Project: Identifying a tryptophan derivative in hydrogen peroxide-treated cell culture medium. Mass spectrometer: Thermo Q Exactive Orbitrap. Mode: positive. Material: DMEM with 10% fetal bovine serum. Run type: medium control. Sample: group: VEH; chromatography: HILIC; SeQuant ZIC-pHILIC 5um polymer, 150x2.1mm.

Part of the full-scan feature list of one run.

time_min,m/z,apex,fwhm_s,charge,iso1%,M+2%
10.62,256.964,3.1e5,13,-,-,-
10.62,256.973,2.0e5,15,-,-,-
10.62,166.026,1.8e5,10,-,-,-
10.62,258.054,1.8e5,14,-,-,-
10.62,258.177,1.8e5,11,-,-,-
10.62,344.072,1.7e5,18,-,-,-
10.62,199.036,1.3e5,9,-,-,-
10.62,226.194,1.3e5,15,-,-,-
10.62,573.157,1.3e5,7,-,-,-
10.62,257.110,1.2e5,9,-,-,-
10.62,904.781,1.2e5,19,-,-,-
10.62,628.314,1.1e5,16,-,-,-
10.62,575.155,8.0e4,7,-,-,-
10.62,71.073,7.9e4,12,-,-,-
10.62,100.529,5.3e4,9,-,-,-
10.64,258.410,3.0e5,10,-,-,-
10.64,469.197,2.7e5,12,-,-,-
10.64,182.190,2.6e5,25,-,-,-
10.64,259.252,2.2e5,14,-,-,-
10.64,534.184,2.2e5,7,-,-,-
10.64,257.820,1.7e5,13,-,-,-
10.64,257.608,1.4e5,19,-,-,-
10.64,240.099,1.4e5,15,-,-,-
10.64,140.010,1.4e5,15,-,-,-
10.64,353.427,1.0e5,11,-,-,-
10.64,226.191,9.5e4,9,-,-,-
10.64,115.404,9.1e4,15,-,-,-
10.64,337.084,8.8e4,20,-,-,-
10.64,88.356,8.3e4,10,-,-,-
10.68,258.610,3.4e5,9,-,-,-
10.68,304.585,2.8e5,9,-,-,-
10.68,399.136,2.2e5,13,-,-,-
10.68,270.092,2.1e5,10,-,-,-
10.68,794.294,2.0e5,7,-,-,-
10.68,408.642,2.0e5,7,-,-,-
10.68,166.062,1.8e5,10,-,-,-
10.68,321.105,1.7e5,9,-,-,-
10.68,465.104,1.6e5,10,-,-,-
10.68,542.066,1.4e5,13,-,-,-
10.68,279.252,1.4e5,15,-,-,-
10.68,628.324,1.2e5,17,-,-,-
10.68,461.622,1.1e5,18,-,-,-
10.68,136.062,1.1e5,22,-,-,-
10.68,186.937,1.0e5,14,-,-,-
10.68,133.843,8.6e4,15,-,-,-
10.68,88.357,8.2e4,19,-,-,-
10.68,78.267,7.8e4,16,-,-,-
10.68,69.813,6.3e4,19,-,-,-
10.71,347.602,3.0e5,10,-,-,-
10.71,339.613,2.9e5,9,-,-,-
10.71,84.045,2.7e5,12,-,-,-
10.71,434.613,1.9e5,7,-,-,-
10.71,276.190,1.3e5,7,-,-,-
10.71,109.714,1.3e5,10,-,-,-
10.71,124.041,1.0e5,13,-,-,-
10.71,100.530,8.8e4,17,-,-,-
10.74,100.564,3.5e5,7,-,-,-
10.74,161.092,2.9e5,12,-,-,-
10.74,121.063,2.9e5,8,-,-,-
10.74,78.068,2.7e5,12,-,-,-
10.74,208.061,2.6e5,15,-,-,-
10.74,258.258,2.3e5,13,-,-,-
10.74,123.055,2.3e5,21,-,-,-
10.74,98.060,1.6e5,12,-,-,-
10.74,180.061,9.8e4,15,-,-,-
10.74,407.488,8.3e4,8,-,-,-
10.74,165.068,8.3e4,24,-,-,-
10.76,221.018,2.3e5,8,-,-,-
10.76,119.994,2.2e5,8,-,-,-
10.76,120.137,2.1e5,10,-,-,-
10.76,124.073,1.6e5,10,-,-,-
10.76,491.178,1.1e5,6,-,-,-
10.76,69.168,1.1e5,10,-,-,-
10.76,74.049,1.1e5,10,-,-,-
10.76,97.076,8.6e4,17,-,-,-
10.76,384.064,7.6e4,13,-,-,-
10.76,132.498,7.2e4,9,-,-,-
10.76,72.056,4.9e4,9,-,-,-
10.79,142.047,1.9e5,11,-,-,-
10.79,686.096,1.6e5,11,-,-,-
10.79,421.131,1.5e5,11,-,-,-
10.79,380.150,1.4e5,10,-,-,-
10.79,102.037,1.2e5,9,-,-,-
10.79,124.079,6.6e4,9,-,-,-
10.81,164.029,3.0e5,11,-,-,-
10.81,263.145,1.7e5,8,-,-,-
10.81,87.079,7.7e4,6,-,-,-
10.84,90.070,2.3e5,8,-,-,-
10.84,343.163,8.4e4,9,-,-,-
10.86,134.110,2.0e5,13,-,-,-
10.86,90.009,1.3e5,8,-,-,-
10.86,294.153,1.1e5,38,-,-,-
10.86,139.050,7.8e4,18,-,-,-
10.86,180.044,7.8e4,30,-,-,-
10.86,136.087,6.3e4,14,-,-,-
10.86,90.086,3.2e4,11,-,-,-
10.89,165.050,3.1e5,7,-,-,-
10.89,165.127,2.9e5,10,-,-,-
10.89,131.082,2.1e5,13,-,-,-
10.89,129.066,1.6e5,13,-,-,-
10.89,194.077,1.5e5,13,-,-,-
10.89,130.063,1.3e5,12,-,-,-
10.89,135.079,8.9e4,12,-,-,-
10.89,212.152,8.9e4,13,-,-,-
10.89,210.054,8.7e4,11,-,-,-
10.89,100.112,7.5e4,29,-,-,-
10.89,167.033,7.3e4,10,-,-,-
10.89,118.123,6.4e4,14,-,-,-
10.89,200.040,5.7e4,11,-,-,-
10.89,217.129,5.1e4,9,-,-,-
10.89,194.032,4.9e4,11,-,-,-
10.89,86.071,3.0e4,6,-,-,-
10.89,112.051,2.8e4,6,-,-,-
10.89,582.271,2.6e4,12,-,-,-
10.89,210.997,2.5e4,6,-,-,-
10.91,89.068,1.4e5,17,-,-,-
10.91,212.150,1.1e5,21,-,-,-
10.91,117.076,1.0e5,15,-,-,-
10.91,238.091,9.9e4,18,-,-,-
10.91,242.097,9.4e4,9,-,-,-
10.91,168.032,7.4e4,10,-,-,-
10.91,111.055,6.9e4,15,-,-,-
10.91,110.092,6.8e4,17,-,-,-
10.91,258.075,6.6e4,5,-,-,-
10.91,200.066,4.8e4,12,-,-,-
10.91,111.068,4.8e4,13,-,-,-
10.91,203.043,4.3e4,9,-,-,-
10.91,186.066,2.6e4,8,-,-,-
10.94,93.045,1.6e5,13,-,-,-
10.94,244.078,1.5e5,12,-,-,-
10.94,94.046,1.2e5,31,-,-,-
10.94,381.134,7.0e4,6,-,-,-
10.94,134.019,6.1e4,8,-,-,-
10.94,290.118,5.9e4,7,-,-,-
10.94,235.079,4.7e4,15,-,-,-
10.94,264.079,4.0e4,6,-,-,-
10.94,209.051,3.9e4,8,-,-,-
10.94,198.088,3.6e4,13,-,-,-
10.96,95.061,2.9e5,20,-,-,-
10.96,230.095,2.0e5,12,-,-,-
10.96,383.115,2.0e5,12,1,10,-
10.96,260.073,8.8e4,12,-,-,-
10.96,219.026,7.5e4,14,-,-,-
10.96,100.056,7.4e4,13,-,-,-
10.96,117.082,6.8e4,8,-,-,-
10.96,419.314,6.7e4,18,-,-,-
10.96,307.025,6.5e4,12,-,-,-
10.96,256.085,4.5e4,6,-,-,-
10.96,290.083,4.5e4,10,-,-,-
10.96,102.092,4.4e4,15,-,-,-
10.96,397.111,4.0e4,5,-,-,-
10.96,270.117,3.8e4,5,-,-,-
10.96,476.128,3.3e4,9,-,-,-
10.98,268.102,1.1e5,13,-,-,-
10.98,121.087,8.7e4,7,-,-,-
10.98,75.100,6.2e4,26,-,-,-
10.98,385.002,5.4e4,18,-,-,-
10.98,228.195,4.6e4,15,-,-,-
10.98,122.085,4.5e4,13,-,-,-
10.98,121.958,3.1e4,9,-,-,-
10.98,120.095,3.1e4,9,-,-,-
10.98,387.151,3.1e4,10,-,-,-
11.00,198.096,1.5e5,12,-,-,-
11.00,300.644,1.1e5,30,-,-,-
11.00,233.076,7.9e4,9,-,-,-
11.00,302.070,5.9e4,7,-,-,-
11.00,281.029,3.9e4,12,-,-,-
11.00,338.341,3.4e4,7,-,-,-
11.00,213.071,3.3e4,7,-,-,-
11.00,93.041,2.5e4,11,-,-,-
11.02,203.222,2.9e5,34,-,-,-
11.02,157.073,2.7e5,18,-,-,-
11.02,237.089,1.2e5,9,-,-,-
11.02,250.050,1.0e5,18,-,-,-
11.02,141.050,9.6e4,23,-,-,-
11.02,136.063,8.0e4,6,-,-,-
11.02,180.086,4.5e4,12,-,-,-
11.02,376.174,3.4e4,12,-,-,-
11.04,195.087,1.3e5,9,-,-,-
11.04,112.087,1.1e5,31,-,-,-
11.04,158.081,1.1e5,17,-,-,-
11.04,125.038,9.9e4,36,-,-,-
11.04,370.102,5.6e4,5,-,-,-
11.04,367.163,5.4e4,8,-,-,-
11.04,357.070,5.4e4,8,-,-,-
11.04,84.064,4.3e4,16,-,-,-
11.04,133.841,3.5e4,6,-,-,-
11.06,309.093,3.1e5,11,-,-,-
11.06,196.056,3.1e5,7,-,-,-
11.06,157.048,3.0e5,13,-,-,-
11.06,310.097,2.3e5,13,-,-,-
11.06,173.071,2.2e5,12,-,-,-
11.06,333.082,1.8e5,11,-,-,-
11.06,103.051,1.7e5,13,-,-,-
11.06,330.072,8.0e4,8,-,-,-
11.06,146.165,7.0e4,15,-,-,-
11.06,331.075,6.1e4,10,-,-,-
11.06,100.076,5.6e4,15,-,-,-
11.06,351.062,5.5e4,8,-,-,-
11.06,138.058,4.8e4,8,-,-,-
11.06,195.122,3.7e4,15,-,-,-
11.09,170.055,1.9e5,14,-,-,-
11.09,111.075,9.2e4,8,-,-,-
11.09,283.081,4.3e4,6,-,-,-
11.11,148.106,1.6e5,9,-,-,-
11.11,325.147,1.4e5,13,-,-,-
11.11,492.210,1.2e5,8,-,-,-
11.11,476.232,1.1e5,8,-,-,-
11.11,176.135,9.8e4,17,-,-,-
11.11,310.258,9.7e4,29,-,-,-
11.11,182.103,9.4e4,11,-,-,-
11.11,105.104,5.0e4,9,-,-,-
11.11,130.134,4.9e4,11,-,-,-
11.14,104.081,9.9e4,16,-,-,-
11.14,347.129,8.8e4,9,-,-,-
11.14,130.966,7.5e4,20,-,-,-
11.14,100.529,5.1e4,15,-,-,-
11.17,230.070,2.5e5,14,-,-,-
11.17,151.574,2.2e5,14,-,-,-
11.17,152.614,1.8e5,15,-,-,-
11.17,302.175,1.5e5,9,-,-,-
11.17,134.632,8.3e4,14,-,-,-
11.17,553.206,6.1e4,6,-,-,-
11.19,83.060,3.3e5,12,-,-,-
11.19,175.089,2.6e5,15,-,-,-
11.19,196.082,2.6e5,14,-,-,-
11.19,215.088,2.6e5,14,-,-,-
11.19,277.107,2.0e5,6,-,-,-
11.19,136.070,1.7e5,15,-,-,-
11.19,89.042,1.7e5,21,-,-,-
11.19,231.066,1.5e5,14,-,-,-
11.19,156.138,1.4e5,18,-,-,-
11.19,299.158,1.2e5,12,-,-,-
11.19,218.064,1.1e5,12,-,-,-
11.19,341.125,1.1e5,15,-,-,-
11.19,82.052,1.1e5,12,-,-,-
11.19,102.068,8.0e4,14,-,-,-
11.19,187.126,7.4e4,22,-,-,-
11.19,272.092,6.0e4,13,-,-,-
11.21,143.048,2.9e5,11,-,-,-
11.21,172.073,2.2e5,14,-,-,-
11.21,251.035,2.1e5,7,-,-,-
11.21,361.182,1.9e5,9,-,-,-
11.21,126.047,1.7e5,11,-,-,-
11.21,527.135,1.6e5,6,-,-,-
11.21,151.579,1.3e5,12,-,-,-
11.21,152.609,1.2e5,12,-,-,-
11.21,90.062,1.1e5,12,-,-,-
11.21,117.056,1.0e5,13,-,-,-
11.21,108.012,8.6e4,8,-,-,-
11.21,129.084,7.9e4,15,-,-,-
11.21,101.071,5.0e4,12,-,-,-
11.21,100.030,4.8e4,11,-,-,-
11.24,267.096,1.4e5,11,-,-,-
11.24,152.068,1.3e5,20,-,-,-
11.24,424.103,9.6e4,8,-,-,-
11.27,148.003,2.9e5,12,-,-,-
11.27,125.996,2.1e5,11,-,-,-
11.27,212.039,6.4e4,16,-,-,-
11.29,331.069,3.5e5,7,-,-,-
11.29,309.087,2.4e5,10,-,-,-
11.29,174.086,1.2e5,13,-,-,-
11.29,171.076,9.7e4,17,-,-,-
11.32,102.055,3.1e5,12,-,-,-
11.32,311.145,2.3e5,10,-,-,-
11.32,335.158,2.2e5,6,-,-,-
11.32,288.074,1.5e5,16,-,-,-
11.32,107.066,1.2e5,13,-,-,-
11.35,336.142,2.3e5,9,-,-,-
11.35,136.050,1.5e5,8,-,-,-
11.35,628.326,1.2e5,21,-,-,-
11.38,103.059,2.5e5,12,-,-,-
11.38,184.239,1.9e5,16,-,-,-
11.38,183.896,1.7e5,19,-,-,-
11.38,303.520,1.5e5,10,-,-,-
11.38,115.405,1.2e5,26,-,-,-
11.38,69.813,8.0e4,24,-,-,-
11.41,151.036,2.5e5,13,-,-,-
11.41,353.427,1.3e5,25,-,-,-
11.44,184.761,3.4e5,14,-,-,-
11.44,183.388,3.4e5,14,-,-,-
11.44,184.767,2.8e5,21,-,-,-
11.44,183.382,2.8e5,13,-,-,-
11.44,226.194,1.7e5,21,-,-,-
11.44,378.624,1.7e5,14,-,-,-
11.44,279.252,1.6e5,34,-,-,-
11.44,353.432,1.4e5,20,-,-,-
11.44,904.771,1.3e5,39,-,-,-
11.44,133.842,1.2e5,17,-,-,-
11.44,100.531,1.2e5,15,-,-,-
11.44,88.356,1.0e5,17,-,-,-
11.44,366.023,9.7e4,20,-,-,-
11.46,264.046,3.4e5,31,-,-,-
11.46,183.906,3.1e5,13,-,-,-
11.46,184.240,2.4e5,10,-,-,-
11.46,184.013,2.2e5,13,-,-,-
11.46,461.621,1.5e5,27,-,-,-
11.46,362.624,1.4e5,8,-,-,-
11.46,184.137,1.2e5,20,-,-,-
11.46,184.300,1.2e5,18,-,-,-
11.46,261.973,1.1e5,31,-,-,-
11.46,184.175,1.0e5,10,-,-,-
11.46,115.404,8.1e4,35,-,-,-
11.46,358.111,7.5e4,13,-,-,-
11.49,120.102,3.3e5,9,-,-,-
11.49,592.160,2.9e5,13,-,-,-
11.49,184.108,2.7e5,17,-,-,-
11.49,477.644,2.4e5,7,-,-,-
11.49,733.269,2.2e5,9,-,-,-
11.49,184.037,2.0e5,18,-,-,-
11.49,184.017,1.6e5,16,-,-,-
11.49,125.082,8.9e4,52,-,-,-
11.51,469.655,3.6e5,9,-,-,-
11.51,265.079,3.3e5,20,-,-,-
11.51,294.579,2.9e5,11,-,-,-
11.51,386.111,2.8e5,13,-,-,-
11.51,183.898,2.8e5,14,3,44,-
11.51,480.653,2.3e5,6,-,-,-
11.51,561.192,2.2e5,7,-,-,-
11.51,264.054,2.1e5,28,-,-,-
11.51,904.787,1.8e5,21,-,-,-
11.51,628.318,1.5e5,25,-,-,-
11.51,78.267,1.0e5,31,-,-,-
11.51,405.094,9.9e4,8,-,-,-
11.53,183.383,3.1e5,8,-,-,-
11.53,286.590,3.1e5,13,-,-,-
11.53,184.111,2.7e5,7,-,-,-
11.53,215.571,2.3e5,16,-,-,-
11.53,281.056,1.2e5,11,-,-,-
11.56,449.087,2.6e5,13,-,-,-
11.56,101.060,1.1e5,8,-,-,-
11.56,91.058,9.3e4,18,-,-,-
11.58,203.046,1.2e5,10,-,-,-
11.58,90.074,1.2e5,11,-,-,-
11.60,297.587,2.5e5,23,-,-,-
11.60,578.226,2.2e5,18,-,-,-
11.60,184.249,1.5e5,11,-,-,-
11.60,417.111,1.5e5,11,-,-,-
11.62,336.576,1.3e5,11,-,-,-
11.62,560.077,1.0e5,13,-,-,-
11.62,487.071,9.0e4,12,-,-,-
11.62,249.053,7.7e4,6,-,-,-
11.62,126.003,5.7e4,12,-,-,-
11.65,137.055,3.0e5,11,-,-,-
11.65,222.028,2.9e5,34,-,-,-
11.65,76.030,9.7e4,6,-,-,-
11.65,135.042,9.2e4,10,-,-,-
11.68,91.050,3.4e5,10,-,-,-
11.68,135.048,3.0e5,11,-,-,-
11.68,284.031,2.2e5,34,-,-,-
11.68,120.048,7.4e4,7,-,-,-
11.68,505.082,7.3e4,12,-,-,-
11.68,302.062,6.7e4,12,-,-,-
11.69,118.079,3.4e5,8,-,-,-
11.69,378.068,2.4e5,11,-,-,-
11.69,473.137,9.8e4,10,-,-,-
11.69,356.086,9.2e4,8,-,-,-
11.69,89.043,8.8e4,10,-,-,-
11.69,111.056,5.9e4,65,-,-,-
11.69,443.092,5.3e4,7,-,-,-
11.72,76.028,2.4e5,5,-,-,-
11.72,195.002,2.1e5,13,-,-,-
11.72,117.066,1.7e5,11,-,-,-
11.72,166.026,1.3e5,10,-,-,-
11.72,212.038,1.0e5,28,-,-,-
11.72,88.076,1.0e5,18,-,-,-
11.72,335.063,7.5e4,14,-,-,-
11.72,400.049,5.8e4,7,-,-,-
11.72,99.056,5.2e4,10,-,-,-
11.72,133.842,4.7e4,10,-,-,-
11.72,427.150,3.7e4,5,-,-,-
11.72,84.056,3.4e4,110,-,-,-
11.72,131.047,3.1e4,26,-,-,-
11.74,198.052,1.7e5,8,-,-,-
11.74,421.110,1.6e5,13,-,-,-
11.74,183.984,1.3e5,18,-,-,-
11.74,423.073,1.2e5,7,-,-,-
11.74,77.037,1.1e5,10,-,-,-
11.74,248.052,1.0e5,8,-,-,-
11.74,183.383,8.2e4,14,-,-,-
11.74,250.997,7.0e4,9,-,-,-
11.74,113.108,6.5e4,18,-,-,-
11.74,139.050,6.4e4,26,-,-,-
11.74,190.047,6.3e4,8,-,-,-
11.74,313.576,5.6e4,5,-,-,-
11.74,228.195,4.6e4,737,-,-,-
11.74,91.030,2.6e4,65,-,-,-
11.76,184.164,2.0e5,7,-,-,-
11.76,117.991,1.9e5,10,-,-,-
11.76,180.061,1.9e5,13,-,-,-
11.76,74.061,1.0e5,172,-,-,-
11.76,84.064,5.4e4,21,-,-,-
11.76,595.722,4.8e4,10,-,-,-
11.76,121.087,4.7e4,10,-,-,-
11.79,118.131,2.3e5,9,-,-,-
11.79,100.051,2.0e5,13,-,-,-
11.79,309.128,1.2e5,11,-,-,-
11.79,214.098,8.4e4,29,-,-,-
11.79,438.212,7.4e4,11,-,-,-
11.79,246.079,5.3e4,15,-,-,-
